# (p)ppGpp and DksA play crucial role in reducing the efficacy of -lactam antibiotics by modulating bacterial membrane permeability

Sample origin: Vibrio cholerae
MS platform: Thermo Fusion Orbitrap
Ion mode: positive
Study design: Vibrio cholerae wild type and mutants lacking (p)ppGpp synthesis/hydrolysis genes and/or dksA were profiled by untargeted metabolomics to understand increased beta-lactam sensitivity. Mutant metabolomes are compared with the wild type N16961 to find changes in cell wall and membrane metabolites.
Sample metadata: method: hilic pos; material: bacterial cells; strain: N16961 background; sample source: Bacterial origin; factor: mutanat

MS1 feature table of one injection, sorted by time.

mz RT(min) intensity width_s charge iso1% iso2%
348.785 6.48 1.6e4 25 - - -
384.761 6.48 1.4e4 25 - - -
259.227 6.48 1.2e4 202 - - -
278.881 6.48 1.2e4 19 - - -
441.111 6.48 1.1e4 12 - - -
322.761 6.48 9.7e3 39 - - -
296.853 6.48 8.4e3 18 - - -
482.673 6.48 8.2e3 21 - - -
465.144 6.48 6.1e3 57 - - -
432.786 6.48 5.7e3 7 - - -
115.087 6.48 5.6e3 67 - - -
195.123 6.48 5.6e3 50 - - -
498.647 6.48 5.4e3 23 - - -
496.650 6.48 5.3e3 18 - - -
542.676 6.48 4.3e3 11 - - -
320.145 6.51 2.8e4 7 - - -
332.811 6.51 1.7e4 23 - - -
416.915 6.51 1.0e4 19 - - -
468.744 6.51 1.0e4 18 - - -
408.741 6.51 8.9e3 32 - - -
324.758 6.51 8.7e3 42 - - -
358.101 6.51 8.2e3 7 - - -
414.814 6.51 7.2e3 25 - - -
108.056 6.51 7.1e3 19 - - -
309.247 6.51 6.1e3 53 - - -
170.096 6.51 5.7e3 37 - - -
404.026 6.51 5.7e3 21 - - -
123.092 6.51 4.9e3 44 - - -
232.855 6.51 4.8e3 27 - - -
199.192 6.51 4.3e3 12 - - -
180.904 6.54 1.6e4 41 - - -
422.717 6.54 1.0e4 32 - - -
316.837 6.54 9.5e3 28 - - -
178.036 6.54 9.1e3 337 - - -
264.090 6.54 8.4e3 7 - - -
330.767 6.54 7.0e3 32 - - -
187.126 6.54 5.4e3 55 - - -
370.767 6.54 4.7e3 27 - - -
127.063 6.54 4.6e3 30 - - -
244.202 6.57 4.1e4 9 - - -
238.153 6.57 1.7e4 9 - - -
420.673 6.57 1.2e4 34 - - -
360.717 6.57 1.1e4 42 - - -
390.770 6.57 9.6e3 37 - - -
370.785 6.57 9.5e3 28 - - -
254.837 6.57 9.5e3 37 - - -
352.814 6.57 8.8e3 21 - - -
424.715 6.57 8.3e3 18 - - -
480.676 6.57 6.6e3 35 - - -
350.783 6.57 5.3e3 14 - - -
270.810 6.60 2.2e4 39 - - -
286.784 6.60 2.1e4 41 - - -
216.131 6.60 1.7e4 7 - - -
288.782 6.60 1.2e4 44 - - -
244.166 6.60 1.1e4 7 - - -
198.876 6.60 1.0e4 41 - - -
252.181 6.60 7.6e3 227 - - -
327.008 6.60 5.1e3 23 - - -
392.767 6.60 5.1e3 32 - - -
444.699 6.60 4.9e3 32 - - -
198.160 6.60 4.6e3 7 - - -
276.196 6.60 4.3e3 14 - - -
346.740 6.63 1.4e4 37 - - -
306.787 6.63 1.3e4 37 - - -
254.161 6.63 1.1e4 12 - - -
308.784 6.63 9.2e3 37 - - -
418.676 6.63 6.9e3 34 - - -
402.702 6.63 6.4e3 16 - - -
221.138 6.63 5.4e3 34 - - -
122.089 6.63 4.7e3 41 - - -
286.238 6.63 4.5e3 48 - - -
143.118 6.66 2.0e4 12 - - -
406.743 6.66 1.6e4 37 - - -
344.743 6.66 1.5e4 39 - - -
204.226 6.66 1.2e4 30 - - -
272.808 6.66 1.1e4 37 - - -
164.128 6.66 7.0e3 7 - - -
404.699 6.66 6.4e3 32 - - -
611.185 6.66 5.1e3 14 - - -
130.086 6.66 4.8e3 28 - - -
466.699 6.66 4.7e3 27 - - -
527.158 6.69 2.0e4 7 - - -
141.164 6.69 1.2e4 119 - - -
362.714 6.69 1.1e4 35 - - -
293.175 6.69 7.2e3 305 - - -
520.629 6.69 5.1e3 34 - - -
94.930 6.72 4.1e4 37 - - -
202.155 6.72 2.1e4 7 - - -
280.162 6.72 1.1e4 81 - - -
84.081 6.72 8.5e3 39 - - -
276.253 6.72 8.1e3 275 - - -
386.694 6.72 6.7e3 28 - - -
273.167 6.72 5.6e3 34 - - -
508.003 6.72 5.2e3 37 - - -
268.104 6.72 4.7e3 18 - - -
364.712 6.72 4.5e3 34 - - -
630.169 6.75 2.3e4 7 - - -
72.045 6.75 1.2e4 9 - - -
115.088 6.75 1.0e4 9 - - -
263.249 6.75 7.7e3 42 - - -
446.697 6.75 6.0e3 27 - - -
380.720 6.75 4.8e3 25 - - -
236.832 6.75 4.6e3 27 - - -
620.586 6.75 4.2e3 19 - - -
153.100 6.78 4.1e4 9 - - -
131.099 6.78 2.4e4 9 - - -
130.720 6.78 2.1e4 5 - - -
131.518 6.78 2.0e4 7 - - -
277.265 6.78 1.5e4 114 - - -
296.306 6.78 1.4e4 51 - - -
188.825 6.78 6.7e3 28 - - -
348.759 6.78 6.3e3 28 - - -
168.150 6.78 6.2e3 9 - - -
248.829 6.78 5.2e3 32 - - -
494.606 6.78 5.1e3 32 - - -
456.632 6.78 4.3e3 9 - - -
96.922 6.81 1.5e4 34 - - -
262.758 6.81 1.1e4 30 - - -
246.784 6.81 1.0e4 27 - - -
244.787 6.81 8.4e3 30 - - -
274.827 6.81 7.9e3 21 - - -
304.743 6.81 6.7e3 25 - - -
394.649 6.81 6.4e3 25 - - -
153.127 6.81 5.3e3 51 - - -
328.769 6.84 9.1e3 35 - - -
366.725 6.84 7.3e3 32 - - -
436.647 6.84 6.6e3 35 - - -
253.202 6.84 4.7e3 30 - - -
237.090 6.87 2.3e4 11 - - -
215.175 6.87 1.8e4 9 - - -
306.300 6.87 7.6e3 57 - - -
217.107 6.87 7.2e3 34 - - -
205.086 6.87 7.0e3 135 - - -
282.840 6.87 6.9e3 25 - - -
684.203 6.87 6.5e3 53 - - -
129.139 6.87 6.3e3 30 - - -
268.831 6.87 5.2e3 21 - - -
562.627 6.87 4.6e3 9 - - -
297.217 6.90 1.2e4 21 - - -
260.761 6.90 1.1e4 35 - - -
264.253 6.90 1.0e4 83 - - -
228.818 6.90 8.3e3 28 - - -
215.125 6.90 7.9e3 53 - - -
294.790 6.90 6.7e3 25 - - -
278.955 6.90 4.6e3 11 - - -
213.847 6.90 4.4e3 25 - - -
667.229 6.93 3.9e4 7 - - -
191.103 6.93 3.9e4 9 - - -
689.211 6.93 2.4e4 5 - - -
144.927 6.93 1.9e4 28 - - -
234.834 6.93 1.5e4 39 - - -
384.696 6.93 1.4e4 32 - - -
127.123 6.93 1.2e4 42 - - -
129.102 6.93 1.1e4 19 - - -
320.717 6.93 1.1e4 28 - - -
131.082 6.93 9.3e3 19 - - -
203.086 6.93 8.7e3 67 - - -
199.206 6.93 8.5e3 37 - - -
388.342 6.93 6.5e3 18 - - -
284.295 6.93 5.7e3 51 - - -
422.670 6.93 4.6e3 28 - - -
284.779 6.93 4.4e3 25 - - -
146.081 6.93 4.4e3 18 - - -
396.647 6.93 4.3e3 19 - - -
279.159 6.95 4.6e4 199 - - -
463.146 6.95 3.3e4 74 - - -
128.071 6.95 2.4e4 11 - - -
464.143 6.95 2.3e4 99 - - -
149.023 6.95 2.2e4 126 - - -
113.107 6.95 2.2e4 346 - - -
85.076 6.95 1.4e4 32 - - -
445.120 6.95 1.3e4 67 - - -
368.722 6.95 8.9e3 23 - - -
170.854 6.95 8.8e3 27 - - -
139.915 6.95 8.2e3 34 - - -
200.894 6.95 6.3e3 12 - - -
327.008 6.95 5.5e3 18 - - -
458.629 6.95 5.4e3 27 - - -
310.905 6.95 4.9e3 14 - - -
274.246 6.95 4.9e3 18 - - -
544.656 6.95 4.8e3 19 - - -
286.777 6.95 4.5e3 21 - - -
279.272 6.98 3.7e4 74 - - -
85.101 6.98 2.1e4 122 - - -
371.316 6.98 2.0e4 216 1 25 -
420.319 6.98 1.7e4 60 - - -
148.657 6.98 1.1e4 19 - - -
186.828 6.98 1.1e4 28 - - -
139.148 6.98 9.4e3 92 - - -
283.224 6.98 9.2e3 19 - - -
292.793 6.98 9.1e3 30 - - -
408.723 6.98 8.7e3 18 - - -
152.888 6.98 7.1e3 34 - - -
136.105 6.98 6.7e3 133 - - -
318.720 6.98 6.7e3 27 - - -
442.655 6.98 6.4e3 18 - - -
322.714 6.98 6.4e3 28 - - -
172.851 6.98 6.2e3 18 - - -
108.056 6.98 5.7e3 12 - - -
118.094 6.98 5.6e3 57 - - -
98.071 6.98 5.6e3 21 - - -
276.196 6.98 5.2e3 14 - - -
163.133 7.01 4.1e4 73 1 10 -
289.274 7.01 2.4e4 138 - - -
247.227 7.01 1.5e4 42 - - -
391.284 7.01 1.1e4 60 - - -
382.699 7.01 1.1e4 27 - - -
310.764 7.01 1.1e4 35 - - -
226.821 7.01 1.1e4 32 - - -
71.086 7.01 1.1e4 73 - - -
302.751 7.01 9.4e3 25 - - -
336.691 7.01 9.4e3 28 - - -
175.133 7.01 8.3e3 76 - - -
356.772 7.01 7.7e3 14 - - -
300.753 7.01 7.4e3 27 - - -
133.086 7.01 7.2e3 55 - - -
264.756 7.01 6.7e3 32 - - -
289.237 7.01 5.7e3 53 - - -
433.242 7.01 5.2e3 16 - - -
444.405 7.01 5.1e3 46 - - -
394.347 7.01 4.6e3 16 - - -
376.684 7.01 4.6e3 28 - - -
308.767 7.04 1.7e4 35 - - -
400.670 7.04 1.3e4 25 - - -
107.070 7.04 1.1e4 74 - - -
199.169 7.04 1.0e4 66 - - -
318.725 7.04 9.8e3 18 - - -
398.673 7.04 9.5e3 12 - - -
364.733 7.04 9.4e3 19 - - -
316.727 7.04 8.5e3 21 - - -
508.679 7.04 7.7e3 5 - - -
334.790 7.04 7.5e3 16 - - -
610.633 7.04 7.0e3 12 - - -
510.677 7.04 6.9e3 14 - - -
109.076 7.04 6.7e3 55 - - -
572.677 7.04 6.3e3 14 - - -
180.159 7.04 6.2e3 16 - - -
684.565 7.04 5.6e3 19 - - -
546.653 7.04 5.5e3 34 - - -
402.668 7.04 5.3e3 18 - - -
132.066 7.04 4.8e3 11 - - -
326.738 7.07 2.2e4 9 - - -
324.740 7.07 1.9e4 18 - - -
242.795 7.07 1.6e4 12 - - -
424.697 7.07 1.5e4 12 - - -
524.653 7.07 1.4e4 11 - - -
588.651 7.07 1.3e4 14 - - -
287.222 7.07 1.3e4 51 - - -
586.653 7.07 1.2e4 16 - - -
244.792 7.07 1.2e4 32 - - -
382.705 7.07 9.8e3 12 - - -
380.707 7.07 9.8e3 16 - - -
263.249 7.07 6.4e3 23 - - -
378.786 7.10 3.7e4 9 - - -
350.764 7.10 3.6e4 12 - - -
308.772 7.10 3.1e4 11 - - -
650.633 7.10 2.9e4 11 - - -
652.631 7.10 2.6e4 11 - - -
614.675 7.10 2.6e4 11 - - -
552.675 7.10 2.5e4 11 - - -
252.805 7.10 2.3e4 11 - - -
452.718 7.10 2.3e4 11 - - -
750.590 7.10 1.8e4 11 - - -
169.037 7.10 1.6e4 14 - - -
426.694 7.10 1.4e4 14 - - -
488.677 7.10 1.2e4 9 - - -
850.544 7.10 1.2e4 7 - - -
626.607 7.10 1.1e4 12 - - -
624.609 7.10 1.1e4 11 - - -
514.719 7.10 1.1e4 11 - - -
343.225 7.10 1.0e4 16 - - -
788.564 7.10 9.9e3 9 - - -
786.566 7.10 9.4e3 9 - - -
726.563 7.10 9.3e3 9 - - -
310.770 7.10 8.4e3 9 - - -
392.716 7.10 7.3e3 9 - - -
348.785 7.13 4.4e4 9 - - -
222.900 7.13 4.4e4 9 - - -
388.720 7.13 3.9e4 11 - - -
676.657 7.13 3.8e4 9 - - -
576.700 7.13 3.7e4 9 - - -
266.839 7.13 3.5e4 9 - - -
674.678 7.13 3.4e4 7 - - -
124.923 7.13 3.4e4 9 - - -
376.807 7.13 3.4e4 7 - - -
478.742 7.13 3.2e4 9 - - -
636.722 7.13 3.1e4 7 - - -
356.856 7.13 3.1e4 11 - - -
570.763 7.13 3.0e4 5 - - -
138.919 7.13 3.0e4 11 - - -
414.762 7.13 2.9e4 9 - - -
310.847 7.13 2.6e4 9 - - -
278.830 7.13 2.6e4 11 - - -
114.894 7.13 2.4e4 27 - - -
432.851 7.13 2.4e4 5 - - -
514.700 7.13 2.2e4 9 - - -
446.762 7.13 2.1e4 9 - - -
776.613 7.13 2.1e4 7 - - -
610.698 7.13 2.0e4 7 - - -
338.832 7.13 2.0e4 11 - - -
538.745 7.13 1.9e4 9 - - -
350.783 7.13 1.8e4 7 - - -
448.741 7.13 1.8e4 9 - - -
414.215 7.13 1.7e4 12 - - -
814.589 7.13 1.6e4 7 - - -
648.654 7.13 1.5e4 7 - - -
512.874 7.13 1.5e4 11 - - -
210.873 7.13 1.4e4 7 - - -
357.240 7.13 1.3e4 11 - - -
458.790 7.13 1.2e4 9 - - -
450.739 7.13 1.1e4 7 - - -
654.629 7.13 1.1e4 9 - - -
490.674 7.13 1.1e4 7 - - -
714.631 7.13 9.9e3 9 - - -
116.891 7.13 9.3e3 23 - - -
404.751 7.13 9.1e3 9 - - -
312.808 7.13 8.8e3 11 - - -
838.613 7.13 8.6e3 7 - - -
712.652 7.13 8.0e3 7 - - -
453.168 7.13 7.2e3 18 - - -
271.131 7.16 4.7e4 12 1 15 -
276.868 7.16 4.6e4 7 - - -
276.850 7.16 3.9e4 9 - - -
532.807 7.16 3.8e4 9 - - -
318.918 7.16 3.7e4 11 - - -
612.677 7.16 3.7e4 11 - - -
370.754 7.16 3.6e4 9 2 25 -
450.720 7.16 3.4e4 11 - - -
640.699 7.16 3.2e4 9 - - -
140.936 7.16 3.1e4 9 - - -
289.141 7.16 2.8e4 12 - - -
678.655 7.16 2.5e4 9 - - -
550.677 7.16 2.5e4 11 - - -
390.718 7.16 2.4e4 11 - - -
534.786 7.16 2.3e4 9 - - -
416.742 7.16 2.3e4 9 - - -
454.832 7.16 2.2e4 7 - - -
352.762 7.16 2.2e4 11 - - -
302.905 7.16 2.1e4 9 - - -
483.076 7.16 2.1e4 12 - - -
536.765 7.16 2.0e4 7 - - -
812.590 7.16 1.8e4 9 - - -
388.861 7.16 1.8e4 9 - - -
294.929 7.16 1.8e4 12 - - -
578.698 7.16 1.7e4 9 - - -
438.788 7.16 1.7e4 9 - - -
852.543 7.16 1.6e4 9 - - -
712.633 7.16 1.5e4 9 - - -
512.721 7.16 1.5e4 9 - - -
372.752 7.16 1.4e4 9 - - -
650.651 7.16 1.2e4 7 - - -
276.908 7.16 1.2e4 9 - - -
79.990 7.16 1.2e4 11 - - -
710.654 7.16 1.2e4 7 - - -
456.831 7.16 9.5e3 9 - - -
456.812 7.16 8.3e3 9 - - -
457.272 7.16 7.0e3 12 - - -
485.074 7.16 6.7e3 11 - - -
278.952 7.16 6.0e3 18 - - -
168.862 7.19 2.4e4 11 - - -
317.115 7.19 9.2e3 14 - - -
540.743 7.19 8.6e3 7 - - -
257.248 7.19 6.0e3 58 - - -
220.941 7.22 4.7e4 12 - - -
142.948 7.28 3.3e4 19 - - -
520.945 7.31 3.8e4 12 - - -
164.930 7.31 3.5e4 19 - - -
684.926 7.31 3.4e4 12 - - -
378.921 7.31 2.9e4 16 - - -
352.915 7.31 2.8e4 12 - - -
82.945 7.31 2.2e4 18 - - -
739.418 7.34 4.5e4 9 - - -
510.938 7.34 4.4e4 9 - - -
270.978 7.34 3.7e4 12 - - -
712.921 7.34 3.6e4 11 - - -
620.888 7.34 3.4e4 11 - - -
862.423 7.34 3.1e4 7 - - -
870.940 7.34 2.4e4 11 - - -
548.914 7.34 2.4e4 12 - - -
366.950 7.34 2.4e4 12 - - -
608.936 7.34 2.3e4 11 - - -
270.912 7.34 2.3e4 16 - - -
526.933 7.34 2.0e4 11 - - -
215.125 7.37 4.6e4 23 - - -
645.435 7.37 4.4e4 7 - - -
775.924 7.37 3.9e4 9 - - -
914.904 7.37 3.8e4 9 - - -
801.932 7.37 3.7e4 9 - - -
568.980 7.37 3.7e4 7 - - -
630.917 7.37 3.6e4 11 - - -
532.463 7.37 3.6e4 7 2 75 -
952.944 7.37 3.5e4 11 - - -
868.961 7.37 3.5e4 9 - - -
492.943 7.37 3.3e4 12 - - -
482.943 7.37 3.2e4 11 - - -
876.927 7.37 3.1e4 7 - - -
522.430 7.37 2.9e4 9 - - -
563.432 7.37 2.7e4 9 - - -
105.005 7.37 2.6e4 14 - - -
564.946 7.37 2.6e4 11 - - -
